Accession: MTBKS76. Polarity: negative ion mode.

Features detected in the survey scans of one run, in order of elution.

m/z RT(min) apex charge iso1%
405.029 6.71 2.2e5 1 13
613.032 6.71 1.8e5 1 21
597.056 6.71 1.3e5 1 19
635.012 6.71 1.1e5 1 18
179.056 6.71 2.8e4 - -
650.987 6.73 7.5e4 1 20
827.037 6.73 3.4e4 1 25
843.008 6.73 2.9e4 1 25
811.066 6.73 1.9e4 1 40
1021.350 6.73 1.9e4 1 50
619.038 6.76 4.0e4 1 22
864.995 6.78 3.0e4 1 32
805.417 6.81 1.5e4 - -
849.021 6.83 2.3e4 1 24
442.985 6.91 2.5e4 - -
362.997 6.97 1.8e4 - -
347.024 7.00 2.2e4 1 12
218.962 7.38 1.5e4 - -
361.039 8.12 3.4e4 1 13
377.013 8.12 1.9e4 1 12
605.039 8.12 1.6e4 1 22
589.064 8.12 1.5e4 1 21
411.078 8.18 5.0e4 1 14
819.433 8.18 1.4e4 1 43
205.035 8.21 6.9e4 1 8
433.060 8.24 1.5e5 1 15
449.034 8.24 7.4e4 1 14
677.060 8.24 4.3e4 1 22
661.086 8.24 3.7e4 1 23
655.067 8.24 1.8e4 1 23
419.045 8.41 2.6e4 1 13
346.056 8.73 1.2e5 1 10
552.099 8.73 6.3e4 1 18
574.082 8.73 3.0e4 1 17
693.121 8.73 2.4e4 1 23
362.051 8.99 4.6e4 - -
554.077 9.03 1.0e5 1 14
191.020 9.06 7.4e5 1 6
383.046 9.06 4.9e5 - -
538.083 9.06 2.9e4 - -
191.524 9.06 2.5e4 - -
683.165 9.06 2.1e4 - -
575.073 9.06 1.7e4 - -
385.050 9.06 1.7e4 - -
666.138 9.08 2.6e4 - -
625.162 9.08 2.5e4 - -
405.029 9.14 2.4e5 1 13
597.055 9.14 1.8e5 1 22
421.003 9.14 7.2e4 1 13
613.017 9.14 6.9e4 1 21
613.034 9.14 4.9e4 1 21
627.985 9.14 4.6e4 1 53
435.958 9.14 2.2e4 - -
805.416 9.14 1.6e4 - -
619.038 9.17 6.7e4 1 24
635.013 9.17 5.4e4 1 20
811.065 9.17 3.9e4 1 25
827.031 9.17 3.0e4 1 31
1021.349 9.17 2.2e4 1 36
427.011 9.17 1.7e4 - -
849.020 9.17 1.7e4 1 30
843.002 9.17 1.6e4 - -
833.047 9.17 1.4e4 1 27
627.036 9.23 1.6e4 1 25
633.054 9.26 2.0e4 1 23
419.045 9.29 7.9e4 1 13
435.019 9.29 2.5e4 1 16
641.053 9.29 1.5e4 1 20
647.070 9.32 1.9e4 1 22
205.035 9.35 6.2e4 1 9
411.079 9.38 1.4e4 1 17
433.060 9.42 8.9e4 1 14
449.034 9.42 3.0e4 1 14
661.086 9.46 2.1e4 1 20
375.055 9.67 1.7e4 1 12
225.062 9.74 1.8e4 - -
218.962 9.90 1.7e4 - -
1145.692 10.10 1.5e4 1 69
629.185 10.19 8.5e4 1 29
659.396 10.23 1.9e4 1 38
875.329 10.32 1.8e4 - -
348.103 10.32 1.5e4 1 18
677.060 10.58 5.6e4 1 25
173.009 10.58 2.4e4 - -
455.042 10.58 2.2e4 1 15
433.060 10.61 3.7e5 1 14
411.078 10.61 2.6e5 1 15
205.035 10.61 1.9e5 1 7
661.085 10.61 1.2e5 1 23
449.034 10.61 8.7e4 1 16
639.104 10.61 2.8e4 1 23
671.040 10.61 2.0e4 1 20
216.531 10.61 1.9e4 2 14
819.433 10.64 2.2e4 1 49
419.045 10.67 2.2e4 1 13
667.174 10.83 2.4e4 1 27
655.067 10.86 7.3e4 1 22
883.097 10.86 3.3e4 1 29
463.990 10.86 2.4e4 1 7
867.130 10.86 2.4e4 1 31
